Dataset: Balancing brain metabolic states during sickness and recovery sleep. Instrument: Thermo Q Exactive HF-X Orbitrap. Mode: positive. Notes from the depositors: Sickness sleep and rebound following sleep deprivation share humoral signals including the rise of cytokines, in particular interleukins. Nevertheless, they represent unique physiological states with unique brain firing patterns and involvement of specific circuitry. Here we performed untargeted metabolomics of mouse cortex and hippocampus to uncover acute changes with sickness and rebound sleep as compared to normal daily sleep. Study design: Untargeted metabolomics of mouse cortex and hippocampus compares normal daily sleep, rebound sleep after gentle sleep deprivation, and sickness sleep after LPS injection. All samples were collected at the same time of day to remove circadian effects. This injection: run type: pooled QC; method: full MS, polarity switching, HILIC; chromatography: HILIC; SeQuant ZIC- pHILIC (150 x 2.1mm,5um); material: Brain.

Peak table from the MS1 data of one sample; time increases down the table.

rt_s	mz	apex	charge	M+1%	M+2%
7	104.071	5.9e6	-	-	-
8	85.076	1.0e6	-	-	-
8	103.087	3.6e5	-	-	-
18	212.089	3.5e5	-	-	-
20	132.102	1.4e6	-	-	-
23	194.085	5.0e6	-	-	-
25	98.071	4.8e6	-	-	-
25	112.087	3.7e6	-	-	-
25	140.082	2.1e6	-	-	-
25	137.082	1.9e6	-	-	-
25	110.071	1.7e6	-	-	-
25	97.076	1.5e6	-	-	-
25	138.066	1.4e6	-	-	-
25	122.071	1.2e6	-	-	-
25	123.067	1.2e6	-	-	-
25	151.097	1.1e6	-	-	-
25	126.066	1.1e6	-	-	-
25	113.071	1.0e6	-	-	-
25	152.082	9.4e5	-	-	-
25	136.087	8.1e5	-	-	-
25	102.066	7.9e5	-	-	-
25	84.056	7.3e5	-	-	-
25	163.098	7.1e5	-	-	-
25	95.060	6.9e5	-	-	-
25	167.093	6.8e5	-	-	-
25	169.108	6.6e5	-	-	-
25	125.082	6.4e5	-	-	-
25	117.066	6.1e5	-	-	-
25	128.082	6.1e5	-	-	-
25	100.050	5.2e5	-	-	-
25	209.103	5.2e5	-	-	-
25	130.097	4.1e5	-	-	-
25	115.087	4.1e5	-	-	-
25	202.108	4.0e5	-	-	-
25	168.077	3.9e5	-	-	-
25	150.066	3.8e5	-	-	-
25	109.076	3.8e5	-	-	-
25	111.055	3.8e5	-	-	-
25	127.087	3.7e5	-	-	-
25	184.108	3.6e5	-	-	-
25	141.066	3.5e5	-	-	-
25	148.087	3.3e5	-	-	-
25	143.082	3.3e5	-	-	-
25	145.097	3.1e5	-	-	-
25	129.066	2.6e5	-	-	-
26	125.071	4.3e6	-	-	-
26	190.107	1.9e6	-	-	-
26	83.060	1.3e6	-	-	-
28	132.102	1.5e6	-	-	-
31	85.076	1.0e6	-	-	-
31	103.087	3.0e5	-	-	-
40	212.089	2.9e5	-	-	-
46	179.093	3.7e5	-	-	-
46	123.066	3.5e5	-	-	-
53	217.107	2.7e6	-	-	-
54	98.071	1.4e6	-	-	-
54	112.087	1.3e6	-	-	-
54	110.071	5.4e5	-	-	-
54	122.071	5.1e5	-	-	-
54	140.082	5.1e5	-	-	-
54	163.098	3.9e5	-	-	-
54	137.082	3.9e5	-	-	-
54	136.087	3.7e5	-	-	-
54	109.076	3.1e5	-	-	-
55	85.076	1.2e6	-	-	-
55	97.076	5.9e5	-	-	-
55	103.087	3.1e5	-	-	-
67	73.076	8.6e5	-	-	-
67	112.087	5.7e5	-	-	-
67	140.082	4.1e5	-	-	-
67	137.082	3.0e5	-	-	-
72	212.090	2.9e5	-	-	-
73	194.085	5.2e6	-	-	-
73	491.292	3.7e5	2	43	-
73	384.582	3.6e5	3	78	-
73	766.559	3.2e5	1	53	-
73	440.267	2.7e5	-	-	-
74	385.273	5.5e6	1	25	3
74	475.297	1.9e6	1	29	-
74	884.543	1.5e6	1	73	23
74	577.519	1.4e6	1	34	-
74	492.323	9.1e5	1	30	-
74	419.234	4.0e5	-	-	-
74	212.090	3.0e5	-	-	-
74	655.315	2.6e5	-	-	-
75	880.512	7.0e5	1	63	-
75	85.076	5.2e5	-	-	-
75	290.189	5.0e5	3	62	-
75	603.534	3.6e5	-	-	-
75	460.294	2.8e5	-	-	-
75	416.267	2.7e5	-	-	-
77	627.534	3.2e6	1	42	10
77	515.289	2.7e6	1	21	-
77	339.289	1.8e6	-	-	-
77	599.503	1.7e6	1	38	-
77	788.543	1.6e6	1	44	-
77	551.334	1.4e6	1	34	-
77	625.519	1.4e6	1	52	-
77	790.559	1.1e6	1	43	-
77	904.590	1.0e6	1	44	-
77	812.543	8.1e5	1	49	-
77	651.534	8.1e5	-	-	-
77	834.527	7.5e5	1	52	-
77	434.780	6.9e5	2	35	-
77	263.008	5.4e5	-	-	-
77	902.575	4.8e5	1	55	-
77	350.207	4.3e5	2	39	-
77	876.559	4.1e5	1	54	-
77	532.316	3.5e5	-	-	-
77	303.030	3.5e5	-	-	-
77	343.199	3.1e5	-	-	-
77	840.574	2.9e5	1	69	-
77	600.366	2.9e5	-	-	-
77	92.948	2.9e5	-	-	-
77	337.273	2.8e5	-	-	-
77	808.511	2.8e5	-	-	-
78	469.329	6.3e5	-	-	-
78	554.307	4.6e5	-	-	-
78	466.175	3.3e5	-	-	-
78	346.274	2.8e5	-	-	-
79	293.191	1.6e6	-	-	-
79	532.339	9.2e5	-	-	-
79	530.324	6.8e5	-	-	-
79	295.190	6.7e5	-	-	-
79	297.242	5.5e5	-	-	-
79	560.334	5.3e5	-	-	-
79	604.359	4.4e5	-	-	-
79	303.232	3.8e5	-	-	-
79	316.284	3.7e5	-	-	-
79	263.237	3.1e5	-	-	-
79	229.011	3.1e5	-	-	-
79	347.170	3.1e5	-	-	-
80	548.334	2.2e6	1	27	-
80	520.303	1.1e6	-	-	-
80	504.308	1.0e6	-	-	-
80	562.350	8.4e5	-	-	-
80	546.318	6.1e5	-	-	-
80	299.162	5.8e5	-	-	-
80	449.148	5.8e5	-	-	-
80	271.227	5.1e5	-	-	-
80	546.355	4.8e5	-	-	-
80	319.227	3.7e5	-	-	-
81	776.558	5.1e6	1	46	25
81	774.543	4.5e6	1	59	-
81	750.544	3.9e6	1	40	-
81	766.538	3.7e6	1	47	-
81	752.559	2.8e6	1	46	-
81	744.553	1.7e6	-	-	-
81	416.228	8.2e5	-	-	-
81	417.159	7.4e5	-	-	-
82	790.537	2.8e6	1	56	-
82	740.522	2.8e6	1	38	-
82	621.310	2.6e6	1	27	-
82	728.558	2.5e6	1	44	-
82	724.527	2.0e6	1	58	-
82	702.542	1.2e6	-	-	-
82	718.538	7.3e5	-	-	-
83	663.453	6.2e6	1	42	-
83	924.269	5.5e6	1	77	52
83	79.495	4.4e6	-	-	-
83	285.009	4.0e6	-	-	-
83	359.028	3.3e6	-	-	-
83	178.615	3.1e6	-	-	-
83	79.496	2.9e6	-	-	-
83	178.617	2.6e6	-	-	-
83	531.274	2.4e6	1	39	-
83	712.453	2.2e6	-	-	-
83	610.183	2.2e6	1	54	24
83	69.798	2.1e6	-	-	-
83	78.022	1.8e6	-	-	-
83	698.498	1.7e6	-	-	-
83	746.458	1.7e6	-	-	-
83	680.480	1.6e6	-	-	-
83	69.799	1.6e6	-	-	-
83	375.095	1.5e6	-	-	-
83	593.157	1.5e6	1	49	-
83	455.181	1.4e6	-	-	-
83	638.335	1.4e6	-	-	-
83	548.300	1.3e6	-	-	-
83	651.145	1.3e6	-	-	-
83	178.866	1.3e6	-	-	-
83	667.175	1.3e6	-	-	-
83	78.023	1.3e6	-	-	-
83	192.051	1.2e6	-	-	-
83	178.868	1.2e6	-	-	-
83	464.143	1.1e6	-	-	-
83	219.174	9.8e5	-	-	-
83	611.167	9.8e5	-	-	-
83	73.046	9.7e5	-	-	-
83	684.202	9.7e5	-	-	-
83	597.556	8.9e5	-	-	-
83	86.246	8.3e5	-	-	-
83	69.909	6.9e5	-	-	-
83	762.180	6.5e5	-	-	-
83	78.133	6.0e5	-	-	-
84	519.139	5.6e6	1	34	21
84	503.107	4.1e6	1	39	27
84	462.146	3.9e6	-	-	-
84	537.149	3.4e6	1	40	26
84	363.191	3.4e6	1	21	-
84	308.025	3.3e6	-	-	-
84	107.049	3.2e6	-	-	-
84	301.058	3.0e6	-	-	-
84	373.080	3.0e6	1	27	-
84	259.169	2.9e6	-	-	-
84	382.044	2.3e6	-	-	-
84	268.978	2.3e6	-	-	-
84	141.066	1.9e6	-	-	-
84	249.058	1.6e6	-	-	-
84	227.022	1.4e6	-	-	-
84	92.775	1.3e6	-	-	-
84	286.009	1.2e6	-	-	-
84	341.018	1.1e6	-	-	-
84	114.073	8.8e5	-	-	-
84	458.420	8.1e5	-	-	-
84	205.122	8.0e5	-	-	-
84	601.312	7.3e5	-	-	-
84	175.551	6.8e5	-	-	-
84	157.047	6.8e5	-	-	-
84	88.767	6.4e5	-	-	-
85	406.138	4.3e6	1	28	-
85	391.284	4.1e6	-	-	-
85	300.061	3.8e6	-	-	-
85	250.038	3.8e6	-	-	-
85	374.097	3.6e6	-	-	-
85	490.402	3.3e6	1	31	-
85	323.076	3.1e6	-	-	-
85	264.090	3.1e6	-	-	-
85	283.030	2.5e6	-	-	-
85	282.050	2.4e6	-	-	-
85	577.126	1.8e6	-	-	-
85	191.071	1.7e6	-	-	-
85	420.253	1.5e6	-	-	-
85	92.774	1.5e6	-	-	-
85	657.374	1.4e6	-	-	-
85	468.344	1.3e6	-	-	-
85	708.488	9.8e5	-	-	-
85	468.441	9.4e5	-	-	-
85	920.592	8.5e5	-	-	-
87	834.600	6.2e6	1	52	-
87	399.250	5.6e6	-	-	-
87	325.139	5.3e6	1	18	-
87	338.341	3.9e6	1	26	-
87	167.055	3.5e6	-	-	-
87	226.042	2.7e6	-	-	-
87	532.384	2.4e6	-	-	-
87	440.409	2.0e6	-	-	-
87	488.358	1.9e6	-	-	-
87	207.032	1.6e6	-	-	-
87	357.049	1.5e6	-	-	-
87	133.064	1.5e6	-	-	-
87	415.037	1.5e6	-	-	-
87	192.068	1.1e6	-	-	-
87	546.400	1.0e6	-	-	-
87	590.426	9.5e5	-	-	-
87	88.766	7.9e5	-	-	-
87	878.569	7.9e5	-	-	-
87	150.044	7.4e5	-	-	-
87	360.027	7.1e5	-	-	-
87	191.143	7.0e5	-	-	-
87	447.099	6.1e5	-	-	-
88	199.036	5.8e6	-	-	-
88	381.297	4.7e6	-	-	-
88	331.284	3.9e6	-	-	-
88	348.310	2.5e6	-	-	-
88	620.436	1.7e6	-	-	-
88	298.310	1.7e6	-	-	-
88	249.257	1.3e6	-	-	-
88	734.605	1.2e6	-	-	-
88	415.341	1.2e6	-	-	-
88	326.305	1.1e6	-	-	-
88	699.502	9.9e5	-	-	-
88	746.568	8.8e5	-	-	-
89	332.119	5.6e6	1	13	-
89	642.602	4.1e6	1	31	-
89	313.273	3.9e6	-	-	-
89	84.508	3.0e6	-	-	-
89	284.281	2.6e6	-	-	-
89	284.321	2.2e6	-	-	-
89	379.284	2.1e6	-	-	-
89	576.410	1.9e6	1	37	-
89	84.509	1.8e6	-	-	-
89	830.568	1.5e6	-	-	-
89	396.310	1.3e6	-	-	-
89	149.060	1.3e6	-	-	-
89	287.304	1.2e6	-	-	-
89	190.144	9.8e5	-	-	-
89	512.416	9.5e5	-	-	-
89	444.441	9.0e5	-	-	-
89	430.388	8.9e5	-	-	-
89	95.049	8.4e5	-	-	-
89	400.305	8.3e5	-	-	-
89	315.092	7.2e5	-	-	-
89	252.017	6.3e5	-	-	-
90	390.321	3.7e6	1	29	-
90	846.441	3.0e6	1	69	-
90	98.984	2.5e6	-	-	-
90	117.070	2.1e6	-	-	-
90	387.193	2.0e6	-	-	-
90	780.552	1.8e6	-	-	-
90	746.605	1.8e6	1	45	-
90	345.274	1.8e6	-	-	-
90	706.537	1.7e6	-	-	-
90	444.332	1.5e6	-	-	-
90	570.282	1.4e6	-	-	-
90	84.619	1.3e6	-	-	-
90	714.604	1.1e6	-	-	-
90	299.148	1.1e6	-	-	-
90	489.361	1.0e6	-	-	-
90	86.951	9.4e5	-	-	-
90	344.222	9.0e5	-	-	-
90	145.101	8.1e5	-	-	-
90	93.070	7.5e5	-	-	-
90	271.282	7.4e5	-	-	-
90	121.065	6.8e5	-	-	-
90	756.553	6.3e5	-	-	-
91	103.802	4.9e6	-	-	-
91	397.201	4.2e6	1	39	-
91	105.070	4.0e6	-	-	-
91	108.058	3.0e6	-	-	-
91	313.143	3.0e6	-	-	-
91	108.059	2.4e6	-	-	-
91	518.274	2.4e6	-	-	-
91	265.252	1.8e6	-	-	-
91	263.237	1.7e6	-	-	-
91	129.055	1.6e6	-	-	-
91	153.091	1.6e6	-	-	-
91	104.052	1.6e6	-	-	-
91	123.117	1.3e6	-	-	-
91	798.531	1.2e6	-	-	-
91	80.049	1.2e6	-	-	-
91	485.358	9.2e5	-	-	-
91	190.146	9.0e5	-	-	-
91	108.309	8.5e5	-	-	-
91	284.208	8.4e5	-	-	-
91	665.462	7.3e5	-	-	-
91	375.310	7.2e5	-	-	-
92	301.321	5.0e6	-	-	-
92	312.326	3.6e6	1	28	-
92	236.113	3.1e6	-	-	-
92	71.323	2.8e6	-	-	-
92	95.085	2.6e6	-	-	-
92	71.324	2.1e6	-	-	-
92	263.128	1.8e6	-	-	-
92	104.062	1.7e6	-	-	-
92	243.684	1.6e6	-	-	-
92	458.234	1.4e6	-	-	-
92	285.258	1.3e6	-	-	-
92	282.906	1.3e6	-	-	-
92	72.043	1.2e6	-	-	-
92	141.895	1.1e6	-	-	-
92	300.078	1.1e6	-	-	-
92	553.566	1.1e6	-	-	-
92	566.570	8.5e5	-	-	-
92	238.986	7.9e5	-	-	-
92	301.293	7.6e5	-	-	-
92	329.005	7.2e5	-	-	-
92	173.096	6.8e5	-	-	-
93	250.180	3.5e6	-	-	-
93	103.054	2.0e6	-	-	-
93	381.202	2.0e6	-	-	-
93	285.288	1.8e6	-	-	-
93	312.253	1.7e6	-	-	-
93	285.694	1.5e6	-	-	-
93	253.252	1.4e6	-	-	-
93	111.044	1.2e6	-	-	-
93	141.894	1.1e6	-	-	-
93	327.008	9.9e5	-	-	-
93	209.153	9.6e5	-	-	-
93	163.075	8.2e5	-	-	-
93	212.201	8.2e5	-	-	-
93	132.081	7.3e5	-	-	-
93	85.126	7.2e5	-	-	-
93	453.167	7.0e5	-	-	-
94	415.197	4.8e6	-	-	-
94	226.180	4.2e6	-	-	-
94	295.117	4.1e6	1	16	-
94	415.227	4.0e6	-	-	-
94	296.258	3.4e6	-	-	-
94	244.191	2.9e6	-	-	-
94	118.065	2.9e6	-	-	-
94	228.232	2.8e6	-	-	-
94	415.143	2.7e6	1	27	-
94	432.224	2.3e6	-	-	-
94	387.180	2.2e6	-	-	-
94	299.258	2.0e6	-	-	-
94	373.295	1.9e6	-	-	-
94	484.230	1.9e6	-	-	-
94	254.247	1.8e6	-	-	-
94	785.587	1.7e6	-	-	-
94	104.053	1.4e6	-	-	-
94	404.206	1.3e6	-	-	-
94	276.232	1.2e6	-	-	-
94	226.216	1.1e6	-	-	-
94	279.232	9.9e5	-	-	-
94	327.328	8.8e5	-	-	-
94	85.028	6.6e5	-	-	-
94	774.543	5.4e5	-	-	-
95	729.590	6.1e6	1	50	-
95	284.258	5.7e6	1	21	-
